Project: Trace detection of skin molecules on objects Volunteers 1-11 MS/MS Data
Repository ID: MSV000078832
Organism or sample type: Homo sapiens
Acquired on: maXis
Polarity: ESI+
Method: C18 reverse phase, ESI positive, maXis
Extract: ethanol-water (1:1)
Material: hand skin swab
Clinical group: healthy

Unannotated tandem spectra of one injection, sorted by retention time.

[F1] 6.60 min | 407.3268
[85.0304 (28%), 179.1155 (19%), 205.8995 (16%), 210.1968 (27%), 219.1747 (19%), 226.9510 (19%), 230.8960 (22%), 283.1556 (22%), 293.1621 (19%), 326.2831 (15%), 335.3044 (15%), 347.1635 (22%), 347.1894 (17%), 361.3162 (15%), 368.3554 (15%), 383.2058 (15%), 401.8385 (16%), 407.3228 (100%)]

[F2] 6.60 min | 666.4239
[144.0799 (12%), 184.0683 (23%), 267.9049 (12%), 283.2728 (11%), 325.2429 (14%), 333.1411 (11%), 339.2785 (12%), 357.2448 (15%), 361.9554 (13%), 402.2054 (11%), 556.8668 (16%), 613.0389 (17%), 640.7644 (16%), 651.2941 (13%), 663.4780 (12%), 663.9375 (12%), 664.4509 (14%), 666.4178 (100%)]

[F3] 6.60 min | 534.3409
[90.9776 (44%), 133.0826 (38%), 155.0998 (46%), 166.0949 (44%), 199.1269 (47%), 201.1583 (47%), 221.1371 (40%), 235.1251 (38%), 257.2668 (38%), 270.2114 (43%), 490.2275 (37%), 495.2339 (38%), 496.1106 (38%), 515.0441 (38%), 528.3906 (42%), 531.3549 (39%), 531.3893 (46%), 534.3351 (100%)]

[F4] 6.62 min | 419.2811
[90.9794 (11%), 236.0742 (12%), 251.0709 (11%), 253.1773 (14%), 293.1312 (11%), 305.3093 (11%), 308.2529 (11%), 329.6793 (11%), 333.1879 (10%), 376.3104 (10%), 383.0847 (13%), 385.2091 (10%), 395.1744 (14%), 396.2006 (14%), 397.1751 (11%), 413.1718 (10%), 416.3676 (11%), 419.2766 (100%)]

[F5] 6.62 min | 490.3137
[89.0603 (14%), 133.0857 (14%), 158.9701 (15%), 211.9447 (17%), 257.9656 (15%), 263.2310 (16%), 265.1674 (22%), 294.9250 (21%), 378.1840 (19%), 389.2520 (15%), 444.8658 (15%), 466.9497 (19%), 472.2694 (15%), 472.3991 (14%), 479.3103 (18%), 487.9134 (15%), 488.3528 (16%), 490.3114 (100%)]

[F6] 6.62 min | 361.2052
[94.9545 (4%), 240.2669 (33%), 250.0823 (31%), 251.0961 (26%), 269.8548 (41%), 281.2462 (100%), 282.2397 (26%), 311.3474 (25%), 314.1507 (17%), 317.3561 (30%), 319.1159 (25%), 339.0584 (22%), 343.3125 (40%), 359.2546 (24%)]

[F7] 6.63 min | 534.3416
[133.0868 (18%), 174.1514 (16%), 175.0949 (15%), 223.1021 (20%), 232.1305 (15%), 283.1821 (16%), 350.8899 (18%), 371.2502 (15%), 433.1936 (15%), 458.9615 (22%), 462.0601 (15%), 490.3106 (19%), 495.1492 (17%), 497.3157 (24%), 513.3118 (24%), 531.8473 (20%), 532.3984 (16%), 534.3380 (100%)]

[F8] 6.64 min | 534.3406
[89.0558 (26%), 102.0637 (29%), 144.0775 (26%), 155.1001 (23%), 177.1168 (19%), 191.1755 (21%), 193.1163 (23%), 294.1027 (21%), 336.2373 (22%), 350.2980 (22%), 377.2874 (21%), 389.2405 (21%), 411.1855 (21%), 437.2975 (25%), 497.3027 (26%), 523.3188 (24%), 531.3157 (19%), 534.3383 (100%)]

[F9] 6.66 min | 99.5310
[87.5262 (63%), 99.5320 (100%)]

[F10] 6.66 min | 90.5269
[79.0194 (30%), 88.0228 (100%), 88.5245 (18%), 90.5249 (15%)]

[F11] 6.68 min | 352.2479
[79.9479 (70%), 89.0567 (59%), 117.0735 (65%), 121.1016 (58%), 142.9387 (63%), 164.1067 (75%), 192.1034 (61%), 193.1385 (65%), 194.1125 (56%), 265.1580 (53%), 271.1996 (58%), 295.2089 (62%), 302.1901 (56%), 321.3051 (52%), 330.9593 (79%), 331.3020 (69%), 335.2935 (58%), 350.3014 (100%)]

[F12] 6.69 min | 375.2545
[130.0667 (29%), 160.1134 (27%), 216.1262 (21%), 248.0988 (29%), 255.9287 (20%), 331.1620 (15%), 340.1987 (25%), 341.2009 (39%), 375.2500 (100%)]

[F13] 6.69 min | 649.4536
[131.0689 (11%), 133.0161 (15%), 133.0941 (14%), 135.0400 (12%), 226.9570 (11%), 257.0786 (10%), 280.1283 (9%), 283.2765 (12%), 346.2451 (13%), 349.2158 (9%), 385.1784 (12%), 416.8146 (11%), 476.1419 (10%), 476.7757 (12%), 480.2257 (9%), 612.8273 (15%), 627.0043 (16%), 649.4496 (100%)]

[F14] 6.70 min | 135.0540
[113.9654 (9%), 115.8758 (11%), 115.9614 (8%), 117.9596 (9%), 123.9636 (7%), 135.0529 (100%)]

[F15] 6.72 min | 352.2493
[108.0401 (29%), 113.0754 (37%), 135.0516 (35%), 142.9400 (46%), 150.0881 (39%), 165.1095 (68%), 194.1158 (84%), 210.1075 (36%), 235.2410 (35%), 237.9760 (40%), 261.2120 (34%), 265.1969 (41%), 305.9321 (33%), 331.3066 (36%), 349.3088 (28%), 350.2275 (28%), 350.3025 (33%), 350.3401 (100%)]

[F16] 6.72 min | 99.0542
[80.9361 (25%), 99.0554 (100%)]

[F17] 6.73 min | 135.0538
[81.9844 (9%), 117.9294 (7%), 119.0617 (13%), 135.0534 (100%)]

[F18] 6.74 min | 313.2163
[135.0447 (16%), 149.0665 (26%), 162.1077 (25%), 198.8459 (18%), 201.9066 (28%), 205.1099 (21%), 212.9045 (9%), 226.9451 (23%), 250.9075 (28%), 262.0936 (33%), 272.9154 (6%), 291.2041 (17%), 297.1327 (21%), 311.1971 (26%), 311.2602 (39%), 311.3058 (21%), 311.3515 (19%), 313.2126 (100%)]

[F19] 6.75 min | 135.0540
[94.8791 (8%), 99.0821 (6%), 109.0015 (13%), 119.8356 (13%), 122.8942 (12%), 132.0316 (11%), 135.0540 (100%)]

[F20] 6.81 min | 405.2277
[101.0938 (21%), 135.0495 (23%), 147.1232 (24%), 160.8367 (24%), 171.1310 (26%), 195.1369 (24%), 292.1930 (21%), 322.8583 (20%), 325.2696 (100%), 326.2750 (23%), 329.3914 (19%), 344.2243 (34%), 349.7704 (26%), 365.3619 (26%), 367.1889 (21%), 380.8585 (22%), 390.3565 (34%), 405.2302 (24%)]

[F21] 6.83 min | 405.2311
[171.1310 (24%), 251.0779 (28%), 251.1094 (16%), 253.7637 (18%), 267.1766 (24%), 279.1841 (15%), 281.2483 (27%), 296.8382 (21%), 300.0128 (26%), 302.2942 (25%), 325.2792 (100%), 326.2800 (42%), 336.9568 (24%), 338.9018 (22%), 350.9094 (13%), 360.3463 (20%), 370.2479 (19%), 376.3191 (27%)]

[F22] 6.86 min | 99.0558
[85.8466 (32%), 99.0534 (100%)]

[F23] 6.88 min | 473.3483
[137.0420 (17%), 142.9507 (16%), 251.1596 (15%), 298.2514 (16%), 327.1965 (17%), 334.3131 (30%), 346.0714 (15%), 347.2342 (19%), 348.2838 (16%), 355.6567 (20%), 360.3342 (14%), 409.2725 (15%), 412.1504 (15%), 428.2824 (19%), 436.6869 (17%), 443.7138 (18%), 471.2394 (100%), 473.3435 (93%)]

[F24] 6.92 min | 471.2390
[141.9561 (11%), 168.0797 (12%), 194.1184 (15%), 279.1840 (12%), 283.0354 (16%), 288.9110 (12%), 317.2186 (14%), 317.2788 (21%), 353.3351 (14%), 391.3510 (18%), 392.4258 (12%), 394.2087 (13%), 407.1870 (14%), 411.1658 (11%), 413.1807 (11%), 413.2211 (13%), 469.3010 (11%), 471.2327 (100%)]

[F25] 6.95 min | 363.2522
[90.9759 (31%), 136.0521 (45%), 153.0338 (38%), 158.9631 (23%), 186.9318 (30%), 214.1283 (26%), 226.9604 (32%), 250.0831 (18%), 269.3005 (24%), 293.1695 (29%), 295.1445 (25%), 297.1810 (25%), 312.9261 (36%), 315.1818 (24%), 323.9492 (32%), 361.1996 (22%), 361.3735 (20%), 363.2508 (100%)]

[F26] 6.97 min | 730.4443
[133.0806 (23%), 177.1120 (19%), 183.0932 (21%), 191.1073 (20%), 295.0866 (19%), 427.2054 (17%), 429.1973 (23%), 471.2251 (17%), 549.3515 (17%), 603.4120 (17%), 664.4017 (20%), 665.4005 (17%), 676.0421 (17%), 711.4673 (25%), 719.6978 (22%), 726.6025 (18%), 727.9391 (20%), 730.4395 (100%)]

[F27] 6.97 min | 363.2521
[87.1193 (18%), 116.0667 (10%), 137.1354 (19%), 203.1864 (17%), 228.9545 (22%), 232.0768 (14%), 246.1360 (8%), 250.0895 (17%), 274.9074 (12%), 277.1609 (17%), 297.1762 (16%), 297.2395 (13%), 303.1665 (5%), 357.0051 (15%), 361.2138 (15%), 361.3770 (17%), 361.6725 (14%), 363.2511 (100%)]

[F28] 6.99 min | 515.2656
[121.8670 (14%), 133.8895 (15%), 205.1388 (13%), 231.8284 (11%), 239.1562 (12%), 270.8696 (14%), 285.2150 (14%), 316.2174 (11%), 330.3056 (15%), 353.1301 (11%), 395.3079 (11%), 435.3705 (13%), 436.3926 (12%), 471.2257 (12%), 472.7726 (14%), 499.9333 (15%), 513.2911 (16%), 515.2626 (100%)]

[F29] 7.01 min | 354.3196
[77.0005 (46%), 92.9461 (46%), 99.0604 (32%), 128.1551 (74%), 137.1306 (32%), 144.0515 (49%), 189.8198 (60%), 231.1413 (54%), 245.2279 (45%), 285.1879 (28%), 296.2800 (22%), 319.8741 (81%), 331.3073 (100%), 331.3363 (46%), 332.2094 (34%), 332.3072 (54%), 349.3242 (65%), 354.3151 (71%)]

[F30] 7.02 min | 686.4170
[301.1715 (19%), 314.8641 (19%), 322.8368 (23%), 365.1528 (28%), 367.2004 (19%), 371.8455 (21%), 477.2326 (22%), 481.3473 (20%), 563.3257 (26%), 598.7063 (22%), 634.7985 (26%), 643.3458 (19%), 665.0513 (28%), 668.3379 (32%), 675.4264 (20%), 676.4271 (19%), 684.8977 (23%), 686.4126 (100%)]

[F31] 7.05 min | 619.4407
[87.0468 (26%), 186.1167 (35%), 227.0470 (24%), 283.2629 (71%), 284.1540 (28%), 311.2532 (22%), 341.2745 (21%), 367.2533 (22%), 379.2451 (27%), 407.3807 (25%), 415.1436 (23%), 423.8855 (21%), 509.2427 (22%), 524.4073 (29%), 573.3721 (31%), 576.4718 (23%), 593.6891 (25%), 619.4374 (100%)]

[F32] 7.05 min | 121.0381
[88.0256 (100%), 103.9836 (84%), 121.0358 (57%)]

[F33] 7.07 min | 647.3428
[135.0007 (35%), 220.9331 (28%), 285.1839 (23%), 301.1537 (21%), 306.1790 (21%), 325.2708 (21%), 369.2720 (21%), 377.8633 (22%), 388.8209 (22%), 397.3300 (23%), 527.3841 (27%), 534.1068 (27%), 604.4466 (35%), 615.3682 (32%), 625.4215 (34%), 634.3464 (43%), 643.2184 (35%), 647.3379 (100%)]

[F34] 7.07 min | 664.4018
[106.9451 (52%), 187.1218 (42%), 191.0023 (60%), 204.0060 (56%), 303.2385 (49%), 324.7293 (58%), 329.8638 (51%), 349.2900 (42%), 392.8550 (45%), 421.2971 (47%), 435.1293 (58%), 471.1986 (44%), 525.2908 (42%), 577.2787 (62%), 627.1387 (41%), 654.5211 (56%), 662.4111 (100%), 664.3978 (57%)]

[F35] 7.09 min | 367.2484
[127.1213 (14%), 142.9434 (19%), 157.1027 (14%), 159.9675 (12%), 164.9409 (13%), 189.1707 (16%), 201.1471 (12%), 214.0261 (16%), 234.1381 (20%), 285.1706 (12%), 297.1668 (17%), 325.2171 (12%), 344.1832 (15%), 345.7346 (15%), 350.3466 (15%), 365.1304 (18%), 365.2614 (15%), 367.2438 (100%)]

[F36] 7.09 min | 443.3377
[154.9339 (13%), 192.0593 (7%), 203.0868 (7%), 217.1127 (8%), 221.1135 (7%), 225.2196 (6%), 241.9101 (6%), 311.2952 (8%), 329.1636 (6%), 329.3476 (8%), 331.2199 (6%), 370.2283 (13%), 395.3228 (9%), 399.1877 (7%), 403.1434 (7%), 441.2336 (9%), 441.3179 (9%), 443.3356 (100%)]

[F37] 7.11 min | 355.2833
[121.1042 (18%), 153.0927 (24%), 165.1684 (19%), 174.1438 (16%), 191.0107 (18%), 240.1533 (22%), 245.9671 (17%), 263.2379 (27%), 285.1976 (17%), 286.1725 (20%), 303.1845 (52%), 314.2147 (20%), 321.1947 (22%), 331.3029 (37%), 332.2960 (17%), 333.3591 (17%), 353.1865 (18%), 355.2805 (100%)]

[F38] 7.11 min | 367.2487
[112.0310 (24%), 135.1117 (19%), 174.9847 (19%), 176.9820 (20%), 183.1117 (27%), 243.2174 (26%), 243.9562 (25%), 278.1746 (21%), 305.8940 (28%), 324.2531 (21%), 345.8568 (18%), 349.2569 (25%), 365.0536 (19%), 365.1828 (30%), 365.2246 (40%), 365.2576 (22%), 365.2930 (19%), 367.2457 (100%)]

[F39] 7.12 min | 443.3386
[203.0869 (17%), 219.2102 (20%), 243.7667 (16%), 297.0538 (15%), 299.2517 (21%), 303.1833 (16%), 339.3227 (17%), 377.2646 (19%), 380.2411 (16%), 397.1956 (26%), 399.1879 (19%), 401.1453 (17%), 403.2433 (18%), 429.3243 (18%), 441.2652 (17%), 441.3123 (22%), 441.3541 (20%), 443.3334 (100%)]

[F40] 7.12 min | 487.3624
[134.0849 (21%), 137.1351 (17%), 149.1272 (17%), 199.1214 (20%), 256.9161 (15%), 272.9417 (11%), 277.1439 (13%), 290.7495 (12%), 294.9836 (15%), 349.2866 (19%), 369.9606 (15%), 383.1515 (14%), 383.8292 (18%), 397.1996 (13%), 441.9183 (16%), 485.1198 (11%), 485.2538 (13%), 487.3571 (100%)]

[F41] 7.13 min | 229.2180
[81.0667 (18%), 85.0993 (33%), 89.0583 (19%), 101.0596 (20%), 121.0994 (16%), 125.0910 (17%), 149.1358 (24%), 151.0373 (16%), 151.1522 (19%), 153.1270 (23%), 161.0206 (16%), 169.0970 (22%), 176.1546 (18%), 186.9559 (22%), 192.0730 (24%), 204.9702 (17%), 211.1667 (18%), 229.2182 (100%)]

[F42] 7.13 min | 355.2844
[162.9646 (9%), 195.1087 (13%), 212.2085 (10%), 253.8963 (11%), 267.1664 (10%), 285.1671 (11%), 288.7586 (9%), 297.1975 (11%), 303.1761 (10%), 313.2989 (8%), 321.2336 (9%), 327.1998 (8%), 331.7991 (10%), 333.3116 (8%), 336.1790 (9%), 339.3333 (8%), 353.1563 (11%), 355.2796 (100%)]

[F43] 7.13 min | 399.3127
[125.1311 (8%), 142.9362 (8%), 145.1154 (10%), 196.9940 (8%), 229.2187 (7%), 251.0396 (6%), 273.0598 (7%), 273.1847 (8%), 299.9158 (8%), 304.1951 (7%), 334.9221 (7%), 351.3485 (8%), 379.7872 (8%), 381.6888 (7%), 382.8359 (6%), 397.1916 (12%), 397.2586 (6%), 399.3080 (100%)]

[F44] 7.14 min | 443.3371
[128.9531 (22%), 172.9358 (13%), 178.9824 (13%), 199.1043 (19%), 257.1837 (9%), 299.2583 (15%), 304.3373 (14%), 317.2678 (17%), 361.2783 (13%), 381.2498 (12%), 394.2635 (14%), 397.1887 (34%), 398.2026 (13%), 403.1471 (14%), 420.2030 (16%), 441.2179 (21%), 441.3119 (12%), 443.3333 (100%)]

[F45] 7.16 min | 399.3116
[107.0706 (11%), 132.9909 (21%), 259.1524 (14%), 273.1881 (9%), 308.2952 (19%), 318.2430 (13%), 330.1928 (13%), 352.3075 (10%), 359.2061 (26%), 361.1689 (12%), 393.2258 (10%), 397.1891 (19%), 397.2668 (23%), 397.4294 (18%), 397.4650 (12%), 399.3077 (100%)]

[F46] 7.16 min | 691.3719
[175.1109 (84%), 197.2286 (84%), 217.0892 (76%), 229.9572 (63%), 252.9055 (83%), 273.1848 (70%), 275.1179 (63%), 327.2791 (87%), 345.0545 (71%), 366.2781 (90%), 392.2089 (84%), 406.3247 (65%), 511.9120 (79%), 571.4073 (100%), 571.4410 (73%), 621.9053 (79%), 660.8971 (67%), 687.9032 (78%)]

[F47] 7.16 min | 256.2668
[103.0770 (22%), 107.0850 (16%), 107.1365 (5%), 149.1442 (19%), 182.2246 (13%), 186.1899 (32%), 213.9272 (18%), 214.0116 (20%), 233.0438 (6%), 256.2643 (100%)]

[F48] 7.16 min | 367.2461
[142.9387 (82%), 143.9415 (47%), 149.1345 (63%), 158.9578 (60%), 201.1471 (52%), 235.9737 (80%), 251.7997 (68%), 303.1971 (33%), 304.2577 (32%), 325.2781 (43%), 326.1970 (60%), 339.1687 (53%), 344.1906 (98%), 344.8661 (78%), 345.2208 (67%), 351.2891 (68%), 365.1341 (62%), 365.2629 (100%)]

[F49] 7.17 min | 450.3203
[95.0826 (22%), 181.0827 (18%), 188.1026 (26%), 211.1900 (13%), 267.1600 (14%), 328.2009 (22%), 337.1426 (18%), 341.1789 (16%), 360.3223 (18%), 362.3340 (16%), 364.1572 (21%), 369.2913 (18%), 370.3163 (24%), 383.2292 (18%), 407.2188 (23%), 409.1959 (23%), 447.3617 (14%), 450.3214 (100%)]

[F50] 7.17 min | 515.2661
[215.1332 (39%), 239.1434 (32%), 263.1636 (27%), 274.9958 (35%), 276.9882 (34%), 285.2781 (30%), 308.8123 (26%), 368.3746 (24%), 392.2877 (28%), 398.8064 (34%), 409.2039 (25%), 417.7451 (32%), 435.3660 (32%), 435.4075 (24%), 473.2214 (26%), 491.2762 (27%), 512.2872 (28%), 515.2600 (100%)]

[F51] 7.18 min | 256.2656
[99.9271 (23%), 119.0595 (20%), 123.1103 (21%), 144.0775 (16%), 144.1372 (17%), 163.1500 (14%), 179.1821 (22%), 195.9124 (15%), 200.1582 (17%), 256.2619 (100%)]

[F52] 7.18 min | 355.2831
[96.9907 (20%), 99.0642 (21%), 147.0795 (30%), 156.1319 (17%), 181.0826 (17%), 211.1205 (21%), 216.9192 (24%), 220.9301 (35%), 268.2598 (17%), 277.8759 (20%), 295.2909 (17%), 315.3577 (19%), 321.3192 (19%), 332.2156 (18%), 334.9258 (18%), 338.3416 (36%), 353.2673 (30%), 355.2829 (100%)]

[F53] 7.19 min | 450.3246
[135.0076 (43%), 193.0943 (36%), 226.9450 (34%), 233.1560 (39%), 265.1352 (47%), 283.1857 (52%), 283.2761 (36%), 360.3386 (44%), 367.3483 (49%), 369.2949 (37%), 373.2690 (31%), 376.3185 (33%), 386.7959 (32%), 404.3021 (33%), 418.8676 (43%), 429.1880 (45%), 448.3018 (69%), 450.3220 (100%)]

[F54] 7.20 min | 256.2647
[95.0862 (36%), 97.1001 (31%), 107.0456 (34%), 107.0889 (26%), 125.1330 (31%), 139.1426 (15%), 140.1180 (22%), 161.1843 (34%), 213.9150 (25%), 223.1255 (14%), 237.2273 (50%), 256.2654 (100%)]

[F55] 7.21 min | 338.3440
[95.0804 (31%), 97.0973 (30%), 112.0728 (39%), 158.9649 (28%), 164.1725 (28%), 193.0800 (28%), 209.1163 (29%), 241.2201 (19%), 253.1832 (37%), 289.1332 (31%), 303.3139 (28%), 317.2316 (21%), 321.3148 (23%), 335.2016 (40%), 338.3456 (100%)]

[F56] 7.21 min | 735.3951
[128.9505 (30%), 175.1262 (37%), 177.1111 (33%), 231.1433 (44%), 243.7473 (33%), 378.3385 (87%), 379.3405 (100%), 381.3603 (33%), 509.2501 (42%), 563.8047 (33%), 603.3259 (30%), 616.4250 (36%), 649.3448 (33%), 679.3833 (41%), 715.8577 (36%), 720.4520 (34%), 732.4257 (35%), 735.3940 (72%)]

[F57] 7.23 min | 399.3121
[90.9718 (51%), 107.0725 (57%), 181.0797 (58%), 185.1273 (46%), 187.0237 (47%), 199.0648 (63%), 287.2023 (52%), 298.2816 (53%), 298.8487 (70%), 322.9001 (62%), 355.1235 (46%), 356.9173 (58%), 357.1578 (48%), 364.1224 (51%), 372.9420 (47%), 388.1736 (58%), 394.3499 (56%), 397.1953 (100%)]

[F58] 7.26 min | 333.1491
[85.1003 (37%), 97.1026 (56%), 129.9945 (53%), 165.0537 (46%), 221.1881 (43%), 226.1225 (34%), 237.2347 (43%), 249.0528 (30%), 279.1479 (28%), 294.1855 (26%), 295.1995 (34%), 303.8943 (45%), 311.0610 (27%), 311.1943 (46%), 313.2702 (100%), 314.2789 (35%), 314.9068 (28%), 333.1494 (86%)]

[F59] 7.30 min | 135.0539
[91.3367 (6%), 100.2776 (19%), 102.3173 (19%), 110.5352 (20%), 117.9620 (17%), 135.0550 (100%)]

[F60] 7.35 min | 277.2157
[103.9717 (97%), 120.0885 (53%), 151.0574 (83%), 166.0865 (100%), 186.9348 (38%), 219.1754 (64%), 235.0343 (19%), 235.2112 (53%), 272.2594 (19%), 273.1429 (88%)]

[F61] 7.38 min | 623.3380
[210.9069 (7%), 219.1160 (8%), 242.8546 (6%), 255.2611 (8%), 266.2085 (6%), 313.1778 (41%), 314.1863 (18%), 333.1460 (100%), 334.1490 (28%), 335.2669 (7%), 355.0680 (7%), 369.2570 (8%), 465.2471 (8%), 533.3262 (7%), 555.1929 (8%), 565.8344 (9%), 589.8524 (7%), 620.7405 (7%)]

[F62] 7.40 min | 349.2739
[199.0315 (5%), 217.1918 (8%), 220.2184 (11%), 271.0568 (8%), 273.1355 (10%), 291.0683 (12%), 307.2276 (8%), 307.7507 (8%), 311.1900 (8%), 313.2212 (8%), 327.6714 (15%), 332.9597 (10%), 345.1653 (3%), 347.2933 (5%), 349.2733 (100%)]

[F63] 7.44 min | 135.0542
[82.1269 (5%), 108.4707 (47%), 135.0520 (100%)]

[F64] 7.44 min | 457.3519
[97.9412 (5%), 133.0829 (7%), 219.9975 (6%), 241.1163 (4%), 253.0357 (5%), 263.0221 (5%), 271.0495 (7%), 313.2810 (11%), 328.1258 (6%), 331.2893 (5%), 337.2089 (6%), 390.1838 (5%), 413.2418 (4%), 419.8827 (4%), 436.6916 (5%), 455.1956 (7%), 455.3404 (8%), 457.3477 (100%)]

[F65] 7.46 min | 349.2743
[89.0597 (5%), 98.1025 (4%), 107.0748 (6%), 132.9840 (5%), 133.0666 (4%), 151.0944 (9%), 161.0636 (7%), 161.1318 (5%), 235.1984 (5%), 253.0657 (5%), 261.1671 (4%), 275.1476 (5%), 282.9182 (5%), 291.1974 (4%), 304.0601 (4%), 324.2424 (5%), 336.2559 (5%), 349.2757 (100%)]

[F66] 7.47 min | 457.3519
[89.0605 (13%), 97.0965 (10%), 231.0957 (6%), 237.1056 (8%), 281.0346 (11%), 283.2596 (9%), 313.2565 (7%), 351.9269 (11%), 368.9857 (8%), 394.1612 (7%), 400.2774 (6%), 423.2960 (10%), 434.2381 (8%), 439.3966 (9%), 441.3206 (7%), 455.1907 (6%), 455.3817 (10%), 457.3491 (100%)]

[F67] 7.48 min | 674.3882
[166.0873 (20%), 199.0961 (21%), 215.1304 (23%), 239.7713 (25%), 289.1612 (17%), 293.1283 (18%), 345.2468 (17%), 352.0538 (20%), 384.1915 (100%), 404.2304 (17%), 461.3771 (21%), 595.2942 (18%), 639.9445 (20%), 653.9824 (23%), 668.7639 (24%), 670.9774 (36%), 672.0545 (20%), 672.4631 (23%)]

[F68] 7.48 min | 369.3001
[145.0967 (8%), 162.1384 (11%), 184.9062 (8%), 219.1105 (7%), 238.2988 (9%), 259.2330 (7%), 263.2190 (7%), 305.1263 (9%), 317.2120 (7%), 323.6845 (6%), 324.3182 (6%), 324.7481 (10%), 334.2900 (8%), 359.3237 (10%), 363.8658 (5%), 366.7663 (6%), 367.2747 (8%), 369.2998 (100%)]

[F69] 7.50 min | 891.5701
[236.1056 (13%), 326.2157 (13%), 420.2457 (15%), 563.3828 (13%), 716.8035 (11%), 733.4648 (11%), 778.7419 (13%), 781.9755 (17%), 805.2040 (11%), 806.8867 (12%), 819.0562 (12%), 828.0399 (16%), 871.6898 (16%), 887.3557 (11%), 889.3593 (11%), 889.5906 (13%), 889.8457 (12%), 891.5622 (100%)]

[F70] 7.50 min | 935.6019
[168.1083 (21%), 283.2701 (17%), 312.8770 (22%), 325.9032 (15%), 379.2884 (15%), 406.2731 (15%), 425.2878 (18%), 430.9173 (14%), 467.2019 (15%), 527.1217 (18%), 588.6465 (16%), 618.2368 (15%), 622.8146 (15%), 698.9133 (15%), 713.6069 (16%), 786.9834 (15%), 849.3102 (16%), 935.5900 (100%)]

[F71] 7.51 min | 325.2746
[97.0654 (22%), 97.9905 (15%), 106.0731 (20%), 109.0973 (15%), 123.1239 (8%), 137.0936 (11%), 139.1069 (19%), 141.0951 (8%), 203.0335 (14%), 251.0499 (8%), 263.2385 (16%), 277.2141 (11%), 309.2782 (14%), 323.0875 (11%), 325.2729 (100%)]

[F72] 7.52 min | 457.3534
[140.0694 (17%), 170.9986 (14%), 203.0931 (14%), 232.1345 (17%), 264.2010 (17%), 284.2721 (14%), 303.3053 (13%), 331.2861 (13%), 337.8670 (12%), 387.2719 (14%), 402.0511 (11%), 407.9749 (13%), 435.1722 (16%), 454.3097 (16%), 454.3394 (15%), 455.3199 (14%), 455.3701 (12%), 457.3523 (100%)]

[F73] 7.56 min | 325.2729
[135.9199 (45%), 183.1739 (26%), 203.1721 (29%), 226.9604 (36%), 242.1457 (14%), 264.2686 (38%), 273.1031 (28%), 293.3432 (25%), 300.0784 (19%), 325.2727 (100%)]

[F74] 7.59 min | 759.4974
[115.0703 (41%), 156.1819 (42%), 196.0353 (41%), 227.1283 (48%), 283.2633 (100%), 288.0466 (41%), 320.1089 (34%), 397.0812 (33%), 406.3342 (62%), 461.1812 (41%), 505.9366 (40%), 507.2795 (34%), 602.7670 (39%), 626.2936 (38%), 697.5150 (36%), 755.8570 (56%), 756.4641 (34%), 757.0002 (37%)]
